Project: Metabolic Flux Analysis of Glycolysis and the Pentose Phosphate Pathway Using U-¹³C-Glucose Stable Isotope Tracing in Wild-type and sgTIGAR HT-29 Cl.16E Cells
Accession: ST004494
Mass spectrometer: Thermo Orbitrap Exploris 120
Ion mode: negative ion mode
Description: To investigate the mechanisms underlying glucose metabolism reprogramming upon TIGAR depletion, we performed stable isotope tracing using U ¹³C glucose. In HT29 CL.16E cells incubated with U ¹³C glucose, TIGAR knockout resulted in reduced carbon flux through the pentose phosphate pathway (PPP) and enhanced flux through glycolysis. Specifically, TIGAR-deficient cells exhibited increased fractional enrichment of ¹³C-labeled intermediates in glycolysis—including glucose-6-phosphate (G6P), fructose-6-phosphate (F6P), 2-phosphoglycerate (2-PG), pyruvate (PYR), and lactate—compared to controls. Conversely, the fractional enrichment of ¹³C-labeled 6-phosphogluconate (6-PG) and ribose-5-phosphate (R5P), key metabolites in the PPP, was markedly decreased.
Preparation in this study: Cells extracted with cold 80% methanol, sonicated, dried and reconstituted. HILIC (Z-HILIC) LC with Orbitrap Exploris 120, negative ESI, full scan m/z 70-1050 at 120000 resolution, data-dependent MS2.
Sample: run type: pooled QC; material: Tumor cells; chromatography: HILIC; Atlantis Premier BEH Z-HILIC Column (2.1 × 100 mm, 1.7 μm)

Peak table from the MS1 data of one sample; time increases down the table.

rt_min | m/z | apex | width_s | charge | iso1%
6.36 | 299.0884 | 2.7e4 | 3 | - | -
6.37 | 171.9105 | 1.2e5 | 7 | - | -
6.37 | 206.9676 | 1.2e5 | 8 | - | -
6.37 | 296.9992 | 6.5e4 | 4 | - | -
6.37 | 270.9391 | 5.5e4 | 10 | - | -
6.38 | 203.0869 | 8.4e4 | 13 | - | -
6.38 | 210.9722 | 8.1e4 | 10 | - | -
6.38 | 160.0377 | 6.3e4 | 2 | - | -
6.38 | 161.0217 | 5.5e4 | 2 | - | -
6.38 | 170.9786 | 3.2e4 | 11 | - | -
6.38 | 288.9703 | 3.1e4 | 9 | - | -
6.38 | 243.0622 | 2.0e5 | 5 | 1 | 11
6.38 | 202.0788 | 1.6e5 | 13 | 1 | 10
6.38 | 201.0708 | 5.5e4 | 12 | - | -
6.38 | 199.0723 | 4.6e4 | 3 | - | -
6.38 | 360.9982 | 4.3e4 | 4 | - | -
6.38 | 330.9964 | 3.8e4 | 11 | - | -
6.38 | 198.9542 | 3.1e4 | 11 | - | -
6.39 | 293.9970 | 1.9e5 | 7 | - | -
6.39 | 372.9705 | 1.3e5 | 7 | - | -
6.39 | 336.0522 | 1.2e5 | 3 | 1 | 13
6.39 | 154.9986 | 9.9e4 | 9 | - | -
6.39 | 392.0172 | 8.0e4 | 3 | - | -
6.39 | 287.9533 | 5.3e4 | 10 | - | -
6.39 | 385.0060 | 4.9e4 | 6 | 1 | 17
6.39 | 282.9746 | 3.9e4 | 7 | - | -
6.39 | 225.0186 | 3.3e4 | 3 | - | -
6.39 | 305.0364 | 2.5e4 | 4 | - | -
6.39 | 289.9491 | 2.2e4 | 12 | - | -
6.40 | 289.0675 | 1.8e5 | 3 | 1 | 14
6.40 | 191.0082 | 1.2e5 | 7 | - | -
6.40 | 191.0108 | 1.0e5 | 9 | - | -
6.40 | 283.0547 | 6.5e4 | 3 | - | -
6.40 | 304.0781 | 3.8e4 | 3 | - | -
6.40 | 257.0781 | 3.1e4 | 3 | - | -
6.40 | 388.9930 | 3.0e4 | 2 | - | -
6.40 | 297.0702 | 2.6e4 | 3 | - | -
6.40 | 227.0674 | 2.4e4 | 3 | - | -
6.40 | 375.0137 | 2.1e4 | 3 | - | -
6.41 | 311.0493 | 5.4e4 | 3 | - | -
6.41 | 155.0463 | 4.3e4 | 5 | - | -
6.42 | 260.1251 | 6.9e4 | 3 | - | -
6.42 | 161.9137 | 3.4e4 | 11 | - | -
6.42 | 333.0317 | 2.1e4 | 3 | - | -
6.42 | 176.8952 | 8.2e4 | 10 | - | -
6.42 | 310.9524 | 2.8e4 | 8 | - | -
6.42 | 192.9731 | 2.8e4 | 9 | - | -
6.42 | 274.8803 | 2.1e4 | 10 | - | -
6.42 | 229.0355 | 2.0e4 | 3 | - | -
6.43 | 272.8831 | 2.2e5 | 5 | - | -
6.43 | 352.0455 | 1.2e5 | 3 | 1 | 11
6.43 | 192.9112 | 8.8e4 | 9 | - | -
6.43 | 196.9034 | 8.5e4 | 9 | - | -
6.43 | 236.9527 | 5.3e4 | 9 | - | -
6.43 | 273.8830 | 4.6e4 | 4 | - | -
6.43 | 246.9811 | 4.6e4 | 9 | - | -
6.43 | 178.9726 | 3.9e4 | 11 | - | -
6.43 | 274.9761 | 3.7e4 | 8 | - | -
6.43 | 328.9842 | 2.4e4 | 9 | - | -
6.44 | 282.9577 | 1.4e5 | 9 | - | -
6.44 | 154.9474 | 1.1e5 | 12 | - | -
6.44 | 223.0201 | 7.2e4 | 9 | - | -
6.44 | 200.9545 | 6.4e4 | 10 | - | -
6.44 | 305.0231 | 5.9e4 | 9 | - | -
6.44 | 356.9791 | 2.8e4 | 6 | - | -
6.44 | 232.9247 | 2.6e4 | 5 | - | -
6.44 | 263.0126 | 2.4e4 | 8 | - | -
6.44 | 260.8922 | 2.3e4 | 6 | - | -
6.45 | 154.0622 | 6.7e4 | 9 | 1 | 9
6.45 | 364.9606 | 5.9e4 | 7 | - | -
6.45 | 388.0649 | 5.4e4 | 3 | - | -
6.45 | 387.0259 | 3.3e4 | 6 | - | -
6.45 | 217.9920 | 2.2e4 | 5 | - | -
6.46 | 196.9944 | 3.2e4 | 10 | - | -
6.46 | 274.1408 | 2.4e4 | 3 | - | -
6.47 | 345.0154 | 2.0e4 | 6 | - | -
6.48 | 328.9425 | 2.1e4 | 7 | - | -
6.49 | 316.9867 | 3.5e4 | 5 | - | -
6.49 | 376.9948 | 2.5e4 | 6 | - | -
6.49 | 332.9605 | 2.2e4 | 7 | - | -
6.50 | 246.9393 | 5.1e4 | 6 | - | -
6.51 | 191.0872 | 3.6e4 | 4 | - | -
6.51 | 191.0407 | 2.9e4 | 5 | - | -
6.51 | 307.9581 | 2.5e4 | 6 | - | -
6.51 | 380.9482 | 2.5e4 | 3 | - | -
6.51 | 345.9266 | 2.5e4 | 2 | - | -
6.51 | 253.0463 | 2.3e4 | 4 | - | -
6.51 | 385.0069 | 2.1e5 | 6 | 1 | 20
6.51 | 371.9740 | 1.5e5 | 5 | - | -
6.51 | 273.9422 | 1.2e5 | 4 | 1 | 8
6.51 | 185.9625 | 8.6e4 | 5 | - | -
6.51 | 167.9522 | 5.0e4 | 3 | - | -
6.51 | 384.0110 | 4.9e4 | 6 | - | -
6.51 | 216.0196 | 4.9e4 | 4 | 1 | 25
6.51 | 341.0789 | 4.4e4 | 3 | - | -
6.51 | 190.9985 | 3.0e4 | 5 | - | -
6.51 | 213.0018 | 2.8e4 | 6 | - | -
6.51 | 290.9450 | 2.6e4 | 3 | - | -
6.51 | 190.9574 | 2.1e4 | 7 | - | -
6.51 | 191.0442 | 2.0e4 | 4 | - | -
